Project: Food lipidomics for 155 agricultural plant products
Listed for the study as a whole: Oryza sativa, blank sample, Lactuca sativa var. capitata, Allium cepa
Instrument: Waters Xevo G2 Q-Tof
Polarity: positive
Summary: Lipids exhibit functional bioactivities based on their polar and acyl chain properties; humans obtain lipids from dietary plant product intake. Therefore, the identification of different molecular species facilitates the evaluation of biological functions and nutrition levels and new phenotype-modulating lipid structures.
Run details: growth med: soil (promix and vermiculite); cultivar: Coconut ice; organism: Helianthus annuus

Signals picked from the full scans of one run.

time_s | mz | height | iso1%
614 | 1010.924 | 3.9e2 | -
614 | 169.131 | 5.6e2 | -
614 | 125.107 | 4.6e2 | -
614 | 199.170 | 4.5e2 | -
614 | 689.493 | 3.1e2 | -
614 | 139.124 | 3.5e2 | -
615 | 715.507 | 5.1e2 | -
615 | 871.578 | 1.1e3 | -
615 | 169.134 | 8.2e2 | -
615 | 190.958 | 7.6e2 | -
615 | 716.523 | 6.3e2 | 53
615 | 710.478 | 5.8e2 | -
615 | 850.818 | 3.9e2 | -
615 | 695.463 | 5.5e2 | -
615 | 691.511 | 4.6e2 | -
615 | 713.485 | 3.6e2 | -
616 | 713.499 | 7.4e2 | -
616 | 171.150 | 3.5e2 | -
616 | 170.128 | 1.2e3 | -
616 | 714.507 | 1.2e3 | -
616 | 690.499 | 1.1e3 | -
616 | 688.493 | 7.2e2 | -
616 | 183.152 | 5.5e2 | -
616 | 392.281 | 3.7e2 | -
616 | 171.146 | 5.0e2 | -
616 | 1011.882 | 4.2e2 | -
616 | 894.553 | 3.2e2 | -
617 | 409.378 | 1.2e3 | -
617 | 820.826 | 6.3e2 | -
617 | 715.489 | 3.7e2 | -
617 | 693.449 | 3.1e2 | -
617 | 597.484 | 4.0e2 | -
617 | 207.161 | 3.8e2 | -
617 | 758.545 | 3.4e2 | -
617 | 691.498 | 3.4e2 | -
617 | 934.855 | 5.1e2 | -
617 | 125.101 | 7.3e2 | -
617 | 410.388 | 4.9e2 | -
618 | 716.534 | 5.8e2 | -
618 | 151.123 | 4.4e2 | -
618 | 409.383 | 1.2e3 | -
618 | 575.509 | 4.3e2 | -
619 | 715.518 | 6.5e2 | -
619 | 169.130 | 5.4e2 | -
619 | 190.956 | 6.3e2 | -
619 | 1048.935 | 4.4e2 | -
619 | 834.826 | 4.1e2 | -
619 | 871.575 | 6.1e2 | -
619 | 691.520 | 5.7e2 | -
619 | 139.124 | 3.7e2 | -
620 | 114.096 | 4.2e2 | -
620 | 183.148 | 3.7e2 | -
620 | 1321.244 | 3.5e2 | -
620 | 392.272 | 3.2e2 | -
620 | 690.520 | 8.6e2 | -
620 | 893.535 | 6.8e2 | -
620 | 199.171 | 4.0e2 | -
620 | 782.589 | 3.5e2 | -
620 | 688.483 | 7.0e2 | -
620 | 695.464 | 5.7e2 | -
620 | 575.499 | 3.3e2 | -
620 | 834.850 | 3.2e2 | -
621 | 128.105 | 4.2e2 | -
621 | 1322.255 | 3.3e2 | -
621 | 427.381 | 3.3e2 | -
621 | 147.932 | 1.1e3 | -
621 | 149.024 | 8.4e2 | -
621 | 688.504 | 6.5e2 | -
621 | 850.836 | 5.9e2 | -
621 | 872.581 | 4.5e2 | -
621 | 852.842 | 4.1e2 | -
621 | 409.383 | 1.2e3 | -
621 | 715.506 | 6.7e2 | -
621 | 717.449 | 3.5e2 | -
621 | 998.907 | 3.2e2 | -
621 | 688.491 | 6.4e2 | -
621 | 893.552 | 4.6e2 | -
621 | 673.478 | 4.0e2 | -
622 | 118.087 | 4.0e2 | -
622 | 716.515 | 6.6e2 | -
622 | 125.107 | 4.3e2 | -
622 | 697.473 | 4.0e2 | -
622 | 147.930 | 1.1e3 | -
622 | 1001.929 | 3.2e2 | -
622 | 1500.541 | 3.1e2 | -
623 | 962.907 | 6.3e2 | -
623 | 169.126 | 4.7e2 | -
623 | 410.390 | 3.8e2 | -
623 | 199.166 | 3.4e2 | -
624 | 715.522 | 4.0e2 | -
624 | 872.561 | 4.6e2 | -
624 | 898.847 | 3.8e2 | 40
624 | 977.724 | 3.2e2 | -
624 | 190.959 | 9.1e2 | -
625 | 986.909 | 1.3e3 | -
625 | 111.091 | 5.4e2 | -
625 | 575.502 | 4.7e2 | -
625 | 832.888 | 4.1e2 | -
625 | 713.484 | 4.0e2 | -
625 | 137.107 | 3.4e2 | -
